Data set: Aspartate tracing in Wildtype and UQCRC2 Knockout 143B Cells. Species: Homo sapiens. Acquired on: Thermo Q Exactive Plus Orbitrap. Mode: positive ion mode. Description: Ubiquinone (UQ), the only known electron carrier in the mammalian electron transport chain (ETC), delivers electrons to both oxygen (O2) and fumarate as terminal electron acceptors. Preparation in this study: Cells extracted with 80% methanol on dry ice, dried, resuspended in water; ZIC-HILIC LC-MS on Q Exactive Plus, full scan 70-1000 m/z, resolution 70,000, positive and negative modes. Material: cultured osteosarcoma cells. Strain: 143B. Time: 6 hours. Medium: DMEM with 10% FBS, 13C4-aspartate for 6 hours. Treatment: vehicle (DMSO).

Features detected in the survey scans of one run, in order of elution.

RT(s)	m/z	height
956	105.034	2.8e4
957	221.931	3.7e4
957	179.106	3.5e4
959	294.206	3.4e4
959	206.117	2.9e4
959	213.148	2.9e4
959	137.025	2.8e4
959	266.955	2.5e4
960	281.247	3.7e4
960	282.154	2.8e4
962	274.057	2.7e4
963	123.052	3.3e4
965	165.127	3.5e4
968	159.157	4.0e4
968	214.253	3.6e4
968	282.279	3.0e4
968	309.094	2.8e4
969	148.060	1.2e5
969	220.169	3.7e4
969	391.284	3.5e4
971	88.080	6.1e4
971	221.931	3.3e4
972	143.118	4.7e4
972	358.233	3.6e4
972	127.123	3.1e4
972	219.174	2.5e4
972	105.034	2.4e4
973	220.206	2.9e4
973	198.112	2.8e4
973	181.086	2.7e4
975	101.071	3.8e4
979	211.169	3.1e4
979	225.138	2.7e4
981	289.237	2.7e4
